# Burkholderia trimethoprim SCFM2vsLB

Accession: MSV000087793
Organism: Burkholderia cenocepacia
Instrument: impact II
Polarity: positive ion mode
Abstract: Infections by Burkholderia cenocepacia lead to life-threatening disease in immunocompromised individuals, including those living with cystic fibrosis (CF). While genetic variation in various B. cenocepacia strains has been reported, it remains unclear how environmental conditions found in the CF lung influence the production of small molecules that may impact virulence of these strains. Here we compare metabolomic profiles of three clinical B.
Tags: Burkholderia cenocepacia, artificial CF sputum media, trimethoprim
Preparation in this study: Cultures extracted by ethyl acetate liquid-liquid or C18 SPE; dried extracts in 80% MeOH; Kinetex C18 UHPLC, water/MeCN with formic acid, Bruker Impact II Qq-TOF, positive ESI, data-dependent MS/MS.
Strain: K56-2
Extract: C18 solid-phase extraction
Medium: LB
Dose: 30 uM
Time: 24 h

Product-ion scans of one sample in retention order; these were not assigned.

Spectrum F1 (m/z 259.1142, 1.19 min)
70.065;38, 107.049;100, 113.070;13, 136.075;87
259.115;77

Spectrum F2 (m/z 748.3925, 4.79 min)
70.065;11, 183.149;7, 212.103;43, 229.154;61
244.130;17, 263.139;7, 337.223;11, 365.218;14
413.213;5, 440.250;45, 484.292;13, 512.288;15
530.300;15, 741.392;100

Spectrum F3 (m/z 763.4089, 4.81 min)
86.096;9, 183.149;16, 211.144;51, 229.155;11
324.228;21, 326.207;12, 439.291;100

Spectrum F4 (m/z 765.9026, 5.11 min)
70.065;4, 155.081;19, 183.149;3, 229.154;100
230.157;11, 244.129;6, 274.155;3, 302.149;9
337.223;7, 365.218;9, 376.224;7, 399.201;3
530.296;85, 594.323;8

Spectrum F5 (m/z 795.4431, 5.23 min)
120.080;2, 155.081;12, 229.154;100, 274.155;2
302.150;10, 376.224;7, 399.204;3, 530.297;69

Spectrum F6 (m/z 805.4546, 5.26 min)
70.065;3, 155.081;15, 229.154;100, 274.155;2
302.150;9, 308.196;3, 376.223;7, 399.201;3
530.297;83, 638.349;4

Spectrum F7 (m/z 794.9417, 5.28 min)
70.065;3, 155.081;12, 229.154;100, 230.158;12
274.155;2, 302.150;11, 376.223;7, 399.203;3
530.297;71

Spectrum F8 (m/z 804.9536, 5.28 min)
70.065;3, 155.081;14, 229.154;100, 302.150;11
308.197;4, 376.224;6, 399.202;3, 530.297;90
638.351;4

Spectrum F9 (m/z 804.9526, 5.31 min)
70.065;4, 155.081;13, 215.139;2, 229.154;100
302.150;9, 308.196;4, 376.223;7, 399.202;3
530.297;88, 638.350;3

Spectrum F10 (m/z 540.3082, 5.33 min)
70.065;33, 183.150;10, 200.139;46, 215.139;100
228.134;26, 308.197;8, 316.186;9, 417.739;5
538.360;15, 540.308;11

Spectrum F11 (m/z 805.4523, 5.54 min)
70.065;3, 155.081;12, 215.139;4, 229.154;100
230.157;13, 274.156;3, 302.151;8, 308.195;3
376.223;6, 409.243;2, 530.296;76

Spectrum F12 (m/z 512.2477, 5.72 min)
70.065;32, 136.075;45, 217.133;17, 245.126;6
512.248;100

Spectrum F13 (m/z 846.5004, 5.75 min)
114.054;2, 131.081;10, 149.091;5, 215.139;2
275.196;100, 440.250;6

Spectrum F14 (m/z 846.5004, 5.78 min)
116.070;3, 131.081;11, 149.091;5, 215.138;3
257.186;3, 275.196;100, 286.175;3, 365.217;2
440.250;15

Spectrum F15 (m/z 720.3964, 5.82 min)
70.064;8, 183.149;4, 215.138;25, 226.118;7
245.129;5, 300.155;5, 340.161;11, 453.245;8
566.331;4, 720.395;100

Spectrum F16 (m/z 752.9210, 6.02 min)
70.065;7, 169.132;6, 197.128;14, 215.138;44
226.118;7, 263.138;14, 296.196;34, 316.186;6
340.161;10, 360.191;100, 395.264;11, 453.246;8
653.360;22, 752.921;22

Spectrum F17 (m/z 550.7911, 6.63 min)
70.064;80, 118.085;17, 155.081;19, 183.149;34
212.103;27, 229.154;24, 232.129;15, 261.123;15
312.155;18, 329.181;100, 337.222;22, 492.752;5
542.278;8, 550.792;28

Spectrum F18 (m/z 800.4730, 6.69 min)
70.065;4, 147.076;6, 211.143;10, 229.154;34
244.128;74, 326.207;6, 362.182;37, 439.291;12
475.265;14, 544.323;6, 572.318;14, 800.467;100

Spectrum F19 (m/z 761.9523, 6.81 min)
70.064;13, 116.070;9, 183.149;32, 211.143;41
229.154;11, 244.131;3, 326.207;16, 360.191;5
486.268;6, 542.808;6, 647.879;4, 705.410;4
760.394;5, 761.951;100

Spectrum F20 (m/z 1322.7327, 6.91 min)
298.175;2, 397.244;5, 455.264;3, 496.313;15
583.322;8, 593.367;2, 827.428;33, 926.493;3
950.568;3, 1078.628;6, 1322.733;100

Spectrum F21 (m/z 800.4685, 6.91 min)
70.064;7, 110.071;22, 183.148;16, 211.144;26
215.139;4, 244.128;21, 255.113;4, 274.163;3
334.186;19, 362.182;100, 440.250;2, 447.271;13
475.265;22, 800.465;85

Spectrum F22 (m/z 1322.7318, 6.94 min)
397.247;5, 496.313;10, 827.429;24, 1078.626;5
1322.735;100

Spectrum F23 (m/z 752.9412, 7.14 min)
70.064;3, 263.138;24, 360.191;100, 459.260;4
751.435;2, 752.940;15

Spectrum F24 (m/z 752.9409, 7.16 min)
70.065;3, 263.138;22, 360.191;100, 361.194;21
459.259;5, 752.941;13

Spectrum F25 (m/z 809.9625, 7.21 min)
70.065;2, 200.139;3, 228.133;2, 263.138;20
360.191;100, 459.259;4

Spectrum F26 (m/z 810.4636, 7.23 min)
70.065;2, 200.139;3, 263.138;19, 360.190;100
459.259;4

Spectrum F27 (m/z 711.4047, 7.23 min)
70.064;14, 86.096;10, 199.107;19, 227.102;31
229.117;12, 247.128;6, 298.175;14, 342.180;7
344.180;100, 397.244;16, 455.263;7, 496.312;33
583.323;10, 711.403;42

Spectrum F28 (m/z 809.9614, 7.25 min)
70.065;2, 200.138;3, 263.138;19, 360.191;100
459.260;4, 638.352;2

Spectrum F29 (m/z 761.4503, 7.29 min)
70.064;15, 86.096;5, 126.055;5, 183.148;16
195.113;3, 211.143;15, 263.138;26, 308.196;4
360.191;100, 382.174;4, 459.259;3, 514.944;3
707.390;22, 752.940;11

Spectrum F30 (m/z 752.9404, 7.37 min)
70.064;4, 72.080;2, 263.138;24, 264.141;4
360.191;100, 361.194;23, 459.258;5, 638.350;3
751.434;3, 752.940;17

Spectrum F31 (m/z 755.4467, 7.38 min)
70.064;4, 263.138;23, 264.141;4, 360.190;100
361.193;24, 459.259;5, 638.349;2, 752.940;12

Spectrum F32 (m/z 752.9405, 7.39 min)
70.065;4, 72.080;2, 263.138;25, 264.141;4
360.191;100, 361.193;23, 459.258;5, 638.350;3
751.433;3, 752.941;16

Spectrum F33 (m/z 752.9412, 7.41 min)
70.065;4, 72.080;2, 263.138;24, 264.142;4
360.191;100, 361.194;23, 459.259;5, 638.350;3
751.434;3, 752.941;15

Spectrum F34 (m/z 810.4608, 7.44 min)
70.065;2, 200.139;3, 263.138;20, 360.191;100
459.261;4, 810.460;17

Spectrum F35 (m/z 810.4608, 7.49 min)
70.064;2, 263.138;21, 360.190;100, 459.260;3
810.459;17

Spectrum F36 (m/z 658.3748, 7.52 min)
70.064;21, 72.080;9, 86.096;6, 120.080;6
211.143;5, 245.112;100, 342.179;9, 360.190;4
414.218;8, 455.263;6, 523.812;6, 573.347;14
583.322;13, 658.374;14

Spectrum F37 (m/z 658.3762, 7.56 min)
70.064;18, 72.080;10, 86.096;4, 120.080;6
211.143;5, 217.132;4, 245.112;100, 342.180;8
414.217;10, 455.265;8, 523.815;8, 573.349;15
583.322;15, 658.376;14

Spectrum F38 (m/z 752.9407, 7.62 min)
70.065;4, 72.080;2, 263.138;25, 360.190;100
361.194;21, 459.259;4, 752.940;12

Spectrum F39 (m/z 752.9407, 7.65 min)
70.064;3, 263.138;24, 360.191;100, 459.260;4
752.940;13

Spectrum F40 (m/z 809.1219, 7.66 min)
70.064;11, 101.070;4, 169.133;5, 197.127;6
230.113;4, 245.112;100, 296.197;5, 342.180;7
360.191;17, 455.264;7, 566.328;9, 583.323;13
799.970;7, 809.121;61

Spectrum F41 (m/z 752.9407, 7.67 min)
70.064;4, 263.138;26, 360.190;100, 459.258;4
752.940;14

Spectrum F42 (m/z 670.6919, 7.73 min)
70.065;100, 183.148;90, 211.142;54, 633.329;13

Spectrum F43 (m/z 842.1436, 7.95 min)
70.064;10, 101.070;5, 227.102;23, 229.119;6
296.196;7, 344.180;77, 453.246;5, 566.328;14
583.323;16, 799.466;9, 842.144;100

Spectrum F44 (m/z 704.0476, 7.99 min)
70.065;31, 183.148;24, 211.143;16, 360.189;4
704.048;100

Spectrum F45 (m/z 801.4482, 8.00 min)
70.065;4, 197.128;2, 263.139;19, 360.191;100
459.259;5, 696.398;7

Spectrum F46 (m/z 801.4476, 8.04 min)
70.065;5, 197.128;2, 263.138;21, 308.196;3
360.191;100, 409.242;3, 459.259;3, 638.350;3
696.398;6

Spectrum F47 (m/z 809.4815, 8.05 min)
70.064;8, 183.148;4, 263.138;9, 360.191;33
473.275;100, 707.386;8, 809.480;42

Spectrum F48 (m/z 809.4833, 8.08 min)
70.064;7, 211.144;6, 229.155;6, 263.138;8
342.181;5, 360.190;37, 376.221;12, 473.275;100
707.388;9, 809.480;51

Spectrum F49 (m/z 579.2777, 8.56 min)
70.065;5, 138.052;5, 335.156;25, 432.209;49
579.277;100

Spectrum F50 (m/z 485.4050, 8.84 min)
83.073;9, 99.091;73, 100.096;5, 207.185;7
226.203;30, 243.206;100

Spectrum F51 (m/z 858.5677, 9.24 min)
283.168;4, 312.159;42, 313.162;5, 330.169;27
331.173;4, 348.181;7, 384.205;8, 397.211;13
399.226;6, 411.227;4, 468.296;6, 512.311;42
555.365;26, 585.363;100

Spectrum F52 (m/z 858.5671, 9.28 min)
283.169;4, 300.109;4, 312.159;43, 313.161;6
330.170;27, 348.181;8, 384.204;9, 397.211;15
399.226;7, 411.228;5, 468.297;6, 512.311;43
555.366;23, 585.364;100

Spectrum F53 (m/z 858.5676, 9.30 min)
283.167;4, 300.110;3, 312.158;42, 313.161;6
330.169;26, 348.180;7, 384.204;9, 397.211;13
399.227;6, 411.227;5, 468.297;7, 512.311;44
555.365;24, 585.363;100

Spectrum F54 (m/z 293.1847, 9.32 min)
108.041;28, 122.057;21, 136.072;3, 150.088;9
179.127;100, 200.095;4, 211.117;50, 223.141;94
240.178;11, 249.183;9, 250.147;5, 266.195;41

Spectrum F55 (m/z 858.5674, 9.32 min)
283.168;4, 312.159;43, 313.161;6, 330.169;28
348.180;8, 384.204;8, 397.211;13, 399.227;6
411.227;5, 468.298;6, 470.292;3, 512.311;43
555.366;24, 585.363;100

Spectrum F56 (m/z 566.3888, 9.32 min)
95.034;4, 108.041;3, 157.145;6, 179.127;24
211.117;11, 223.141;22, 227.211;2, 244.214;17
266.196;10, 296.193;100, 297.196;8, 312.158;3
330.170;2, 555.366;2

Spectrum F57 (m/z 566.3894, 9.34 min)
95.034;5, 108.041;3, 157.146;6, 179.127;24
211.117;11, 223.141;23, 227.212;2, 244.214;17
266.196;10, 296.193;100, 297.197;8, 312.158;3
330.169;2, 555.365;2

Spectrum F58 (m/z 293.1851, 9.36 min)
95.034;27, 122.058;23, 136.074;4, 150.089;10
179.127;100, 182.085;7, 200.095;8, 211.117;49
223.141;93, 240.179;14, 249.184;14, 250.148;7
266.195;45

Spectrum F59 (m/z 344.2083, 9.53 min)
86.096;4, 207.606;35, 216.612;100, 313.202;42
330.146;6

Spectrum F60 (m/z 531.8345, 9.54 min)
86.096;3, 132.101;8, 227.210;3, 244.214;21
258.206;14, 395.231;100, 404.237;42

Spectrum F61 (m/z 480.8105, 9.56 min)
86.060;5, 244.214;40, 313.203;100, 344.208;51
414.206;28, 432.217;20

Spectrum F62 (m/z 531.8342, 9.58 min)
86.096;7, 132.101;16, 227.211;4, 244.214;36
258.205;27, 395.232;100, 404.237;40

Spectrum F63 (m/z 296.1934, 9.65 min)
95.034;27, 122.057;18, 136.072;3, 150.088;7
179.127;100, 211.117;51, 223.141;89, 234.182;5
266.195;44, 296.194;51

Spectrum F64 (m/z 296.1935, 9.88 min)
95.034;21, 122.057;17, 136.072;4, 150.089;8
179.127;100, 194.115;6, 211.117;52, 223.141;85
266.196;40, 296.194;51

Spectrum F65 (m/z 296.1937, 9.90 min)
95.034;22, 108.041;20, 122.057;17, 136.073;3
150.088;7, 179.127;100, 211.117;51, 223.141;84
266.196;41, 296.194;51

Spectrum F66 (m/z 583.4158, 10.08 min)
95.034;20, 122.057;7, 124.073;3, 179.127;52
223.141;62, 266.196;10, 296.194;97, 310.209;100
555.364;7

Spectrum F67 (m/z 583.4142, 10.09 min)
95.034;20, 122.057;12, 124.072;3, 150.089;5
179.127;42, 211.117;21, 223.141;61, 266.196;9
296.193;98, 310.209;100, 555.364;4

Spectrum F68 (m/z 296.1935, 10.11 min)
95.034;24, 122.057;18, 136.072;3, 179.127;100
211.117;54, 223.141;83, 266.196;40, 296.193;46

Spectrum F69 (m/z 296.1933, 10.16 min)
95.033;29, 122.057;15, 133.064;3, 150.087;7
179.127;100, 211.117;59, 223.141;87, 266.196;38
296.193;45

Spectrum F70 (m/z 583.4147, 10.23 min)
95.034;19, 122.057;8, 136.073;3, 150.088;5
179.128;38, 193.142;7, 211.118;18, 223.141;54
237.157;11, 266.195;9, 296.193;96, 310.209;100
555.363;3

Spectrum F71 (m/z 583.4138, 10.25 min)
95.034;21, 122.057;11, 136.072;3, 150.088;6
179.127;45, 193.143;10, 211.117;18, 223.141;56
237.156;14, 266.196;9, 296.194;100, 310.209;100

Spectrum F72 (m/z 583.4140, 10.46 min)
95.033;22, 122.057;9, 150.088;7, 179.127;41
193.144;7, 223.141;56, 237.157;11, 253.133;10
296.194;92, 310.209;100, 555.364;6

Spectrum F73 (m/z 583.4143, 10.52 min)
95.034;18, 122.058;10, 150.088;5, 179.127;39
193.143;7, 223.141;45, 237.157;8, 296.194;100
310.210;93, 555.366;5

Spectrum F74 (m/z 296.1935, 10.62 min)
95.034;24, 122.057;18, 136.073;3, 150.088;7
179.127;100, 211.117;52, 223.141;89, 266.196;44
296.194;48

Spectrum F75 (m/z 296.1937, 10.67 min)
95.034;26, 122.057;16, 136.072;3, 179.128;100
211.117;56, 223.141;85, 266.196;41, 296.194;50

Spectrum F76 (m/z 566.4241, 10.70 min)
95.034;8, 122.057;4, 179.127;21, 223.141;30
293.219;60, 294.223;15, 296.193;100

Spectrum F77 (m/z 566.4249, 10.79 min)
95.034;9, 122.057;5, 179.127;23, 223.141;30
293.219;92, 294.223;22, 296.194;100

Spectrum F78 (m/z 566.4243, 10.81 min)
95.034;8, 122.057;5, 179.128;22, 223.141;29
293.219;53, 296.194;100

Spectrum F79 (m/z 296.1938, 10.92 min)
95.034;26, 122.057;18, 136.073;4, 150.089;6
179.127;100, 211.117;54, 223.141;90, 266.196;40
296.193;47

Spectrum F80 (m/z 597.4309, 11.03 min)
95.033;23, 108.041;10, 122.057;13, 150.089;4
179.127;25, 207.159;19, 223.141;29, 239.149;10
251.173;28, 266.195;10, 296.194;100, 324.225;81

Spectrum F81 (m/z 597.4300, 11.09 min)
95.033;23, 122.057;9, 136.073;3, 150.088;5
179.127;25, 207.159;20, 211.117;12, 223.141;32
239.148;13, 251.172;32, 266.196;10, 296.194;98
322.209;4, 324.225;100

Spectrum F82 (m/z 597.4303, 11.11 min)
95.033;20, 108.041;12, 122.057;8, 136.072;4
150.088;5, 179.127;26, 207.159;23, 211.117;10
223.141;31, 239.148;12, 251.172;34, 266.196;9
296.193;100, 324.225;90

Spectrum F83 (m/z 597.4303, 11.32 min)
95.034;22, 108.042;12, 122.057;9, 150.088;5
179.127;24, 207.159;19, 211.117;11, 223.141;30
239.149;11, 251.172;33, 266.196;10, 294.227;8
296.194;100, 324.225;100

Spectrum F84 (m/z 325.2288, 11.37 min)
95.034;31, 122.058;21, 136.072;4, 164.104;7
207.159;100, 239.149;57, 251.172;90, 294.227;39

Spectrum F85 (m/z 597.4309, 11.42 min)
95.034;18, 108.041;10, 122.057;9, 150.089;5
179.127;24, 207.159;21, 211.117;13, 223.141;30
239.148;12, 251.172;33, 266.196;9, 294.227;7
296.194;98, 324.225;100

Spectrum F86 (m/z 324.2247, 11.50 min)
95.034;35, 108.041;23, 122.057;24, 136.072;4
207.159;100, 239.148;58, 251.172;89, 294.227;39
324.225;66

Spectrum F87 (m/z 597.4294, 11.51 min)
95.034;19, 122.057;8, 136.074;3, 150.088;6
179.128;23, 207.158;22, 211.118;10, 223.141;29
239.148;12, 251.172;34, 266.196;10, 294.227;8
296.193;99, 324.225;100

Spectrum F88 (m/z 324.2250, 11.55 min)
95.034;31, 122.057;27, 136.073;5, 150.089;6
207.159;100, 222.146;4, 239.148;58, 251.173;90
294.227;34, 324.225;59

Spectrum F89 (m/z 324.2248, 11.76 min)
95.034;38, 122.057;24, 136.073;5, 164.104;11
207.158;100, 239.149;59, 251.172;90, 294.226;37
324.225;60

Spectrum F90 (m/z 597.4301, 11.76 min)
95.034;24, 122.057;9, 136.073;4, 150.088;6
179.127;28, 207.159;25, 211.118;11, 223.141;34
239.149;13, 251.172;36, 266.196;10, 294.227;7
296.194;100, 324.225;96

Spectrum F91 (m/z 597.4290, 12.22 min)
95.034;21, 108.042;13, 122.057;8, 150.088;5
179.128;25, 207.159;22, 223.141;35, 251.173;35
296.194;100, 324.225;87
